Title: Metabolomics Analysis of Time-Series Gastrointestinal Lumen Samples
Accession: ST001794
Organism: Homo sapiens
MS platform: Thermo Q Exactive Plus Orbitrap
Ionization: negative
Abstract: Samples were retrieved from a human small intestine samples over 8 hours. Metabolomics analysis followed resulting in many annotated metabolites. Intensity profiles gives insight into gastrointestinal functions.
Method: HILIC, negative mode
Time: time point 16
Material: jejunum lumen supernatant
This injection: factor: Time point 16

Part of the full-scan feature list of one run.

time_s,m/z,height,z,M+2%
264,120.5730,7.8e4,-,-
265,116.9269,2.4e5,-,-
265,65.0129,1.8e5,-,-
265,243.0764,3.9e5,-,-
265,134.8930,1.5e5,-,-
266,89.0228,5.5e5,-,-
266,480.2771,8.5e4,1,-
266,255.8211,7.5e4,-,-
266,197.8066,1.3e5,-,-
266,162.8375,8.3e4,-,-
267,210.0871,2.5e5,1,-
267,140.9845,1.2e5,-,-
267,195.8095,1.0e5,-,-
267,112.9840,3.9e5,-,-
267,515.3030,1.2e5,1,-
268,65.0129,2.4e5,-,-
268,224.0665,2.2e5,1,-
268,678.3526,1.7e5,1,12
269,132.8662,4.1e5,-,-
269,511.3007,7.5e4,-,-
269,144.9218,4.6e5,1,4
269,258.0470,2.7e5,-,-
269,89.0228,5.3e5,-,-
269,239.0586,1.2e5,-,-
270,144.9218,4.3e5,-,-
270,78.9174,1.1e5,-,-
270,115.9191,5.5e5,-,-
270,112.9840,3.6e5,-,-
270,381.9845,3.1e5,1,-
270,196.0480,2.8e5,1,-
270,80.9152,1.5e5,-,-
270,294.9764,1.1e5,-,-
270,644.3650,4.5e5,1,-
270,309.0444,1.3e5,-,-
270,180.0273,1.2e5,-,-
271,178.8138,2.5e5,-,-
271,101.9321,1.7e5,-,-
271,176.8158,1.5e5,-,-
271,180.8114,1.1e5,-,-
271,257.7326,1.3e5,-,-
271,259.7305,1.1e5,-,-
271,309.0817,8.8e4,-,-
271,241.7568,8.1e4,-,-
272,238.0763,4.3e5,2,-
272,287.7041,8.1e4,-,-
272,199.8144,7.8e4,-,-
273,331.6539,1.3e5,-,-
273,329.6561,1.3e5,-,-
273,162.8394,3.4e5,-,-
274,241.7662,1.0e5,-,-
274,162.8394,4.8e5,-,-
274,243.7644,1.9e5,-,-
274,126.9207,1.5e5,-,-
274,175.8701,1.4e5,-,-
274,327.0935,1.1e5,1,-
274,233.9307,9.9e4,-,-
274,177.8681,2.4e5,-,-
274,180.8255,2.1e5,-,-
274,124.9227,1.4e5,-,-
274,179.8660,1.3e5,-,-
275,180.8406,6.2e5,-,-
275,303.6801,4.6e5,-,-
275,158.8435,4.5e5,-,-
275,182.8235,4.3e5,-,-
275,205.8995,3.7e5,-,-
275,296.6855,2.2e5,-,-
275,267.8494,2.0e5,-,-
275,294.6874,2.0e5,-,-
275,184.8215,1.9e5,-,-
275,331.0117,1.9e5,1,-
275,207.8975,1.8e5,-,-
275,375.6034,1.8e5,-,-
275,203.9016,1.8e5,-,-
275,373.6055,1.4e5,-,-
275,531.2980,1.3e5,-,-
275,389.6672,1.0e5,-,-
275,245.7624,1.0e5,-,-
275,391.6651,8.6e4,-,-
275,301.6820,3.7e5,-,-
275,305.6781,2.7e5,-,-
275,265.8513,1.9e5,-,-
275,377.6014,1.4e5,-,-
275,226.0345,1.2e5,-,-
275,298.6839,1.1e5,-,-
275,220.7656,4.2e5,-,-
276,89.0228,5.8e5,-,-
276,226.7597,1.7e5,-,-
276,299.6840,1.1e5,-,-
276,351.0921,2.6e5,-,-
276,385.0127,1.2e5,-,-
276,387.0105,1.0e5,1,-
276,168.0110,7.8e4,-,-
276,261.0065,1.3e5,1,-
276,78.9185,1.3e5,-,-
276,250.7378,9.4e4,-,-
276,345.7177,7.8e4,-,-
276,252.7355,7.7e4,-,-
277,245.0659,7.8e4,2,-
277,270.9451,7.6e4,-,-
277,75.0072,8.5e4,-,-
277,140.9845,9.0e4,-,-
277,492.3315,1.8e5,-,-
277,285.7067,1.0e5,-,-
277,272.9430,7.6e4,-,-
278,168.0322,1.4e5,-,-
278,257.7326,1.3e5,-,-
278,259.7305,1.2e5,-,-
278,228.0536,1.1e5,-,-
278,241.7569,7.7e4,-,-
278,132.8662,1.2e5,-,-
279,203.9959,1.2e5,-,-
280,178.8138,4.9e5,-,-
280,326.1023,3.4e5,1,-
280,176.8159,3.1e5,-,-
280,115.9191,5.7e5,-,-
280,180.8115,2.2e5,-,-
280,277.1184,1.8e5,-,-
281,243.0498,1.7e5,-,-
281,375.1549,7.5e4,1,-
281,355.1234,1.6e5,1,-
282,116.9269,2.7e5,-,-
282,204.0350,9.6e4,1,-
282,84.0075,9.1e4,-,-
282,61.9868,4.7e5,-,-
282,80.9152,2.7e5,-,-
282,243.9911,2.5e5,1,5
282,78.9173,2.4e5,-,-
282,199.0460,1.4e5,1,-
282,185.0302,7.6e4,-,-
282,65.0129,2.2e5,-,-
283,238.0764,5.1e5,2,-
283,112.9840,4.1e5,-,-
283,160.9340,1.5e5,-,-
283,140.9845,9.6e4,-,-
283,197.8066,8.3e4,-,-
283,249.0969,1.7e5,-,-
283,162.8375,9.0e4,-,-
283,221.9017,7.7e4,-,-
284,309.0817,2.1e5,1,-
284,465.3204,1.8e5,-,-
284,531.2982,1.7e5,1,-
284,171.0396,1.6e5,-,-
284,341.1077,1.2e5,1,-
284,205.0428,9.9e4,1,-
284,195.8095,7.7e4,-,-
285,136.8615,2.2e5,-,-
285,115.0192,9.9e4,-,-
285,134.8636,5.9e5,-,-
285,377.1338,2.6e5,1,-
285,331.1399,7.6e4,-,-
286,169.8325,8.8e4,-,-
286,557.3134,3.1e5,1,6
286,189.9801,1.7e5,-,-
286,516.2915,1.5e5,1,-
286,232.9301,9.5e4,-,-
287,530.2301,1.0e5,-,-
287,589.2322,1.6e5,1,-
288,528.2319,1.1e5,-,-
288,191.0183,9.5e4,-,-
288,484.2812,4.2e5,-,-
288,496.2716,1.8e5,-,-
288,449.1247,1.2e5,-,-
288,452.3169,2.6e5,-,-
288,448.3834,1.3e5,-,-
288,486.2784,1.2e5,-,-
289,538.3198,1.7e5,-,-
289,549.2317,1.2e5,-,-
289,448.1402,6.3e5,-,-
289,65.0129,2.1e5,-,-
289,304.2121,1.0e5,-,-
289,449.2507,7.5e4,-,-
290,199.0598,9.1e4,-,-
290,445.0706,3.2e5,1,-
290,548.2308,3.3e5,-,-
290,450.9343,2.6e5,-,-
290,445.6985,2.6e5,-,-
291,112.3293,3.9e5,-,-
291,449.1423,2.6e5,-,-
291,485.2851,2.0e5,-,-
291,186.0393,2.2e5,-,-
292,250.0710,2.0e5,-,-
292,99.7361,1.3e5,-,-
292,313.0011,8.6e4,-,-
292,130.0493,1.7e5,-,-
292,448.4899,5.6e5,-,-
292,448.2371,1.7e5,-,-
293,231.0504,1.1e5,-,-
293,486.2781,1.2e5,-,-
293,557.3135,2.1e5,1,-
293,258.9909,9.4e4,-,-
294,496.2716,1.3e5,-,-
294,132.8661,2.6e5,-,-
294,160.9339,7.9e4,-,-
295,538.3196,4.2e5,1,-
295,449.4915,1.7e5,-,-
295,471.3311,8.4e4,-,-
296,448.1414,5.5e5,-,-
296,448.2470,3.1e5,-,-
296,447.2938,2.2e5,-,-
296,450.9336,1.9e5,-,-
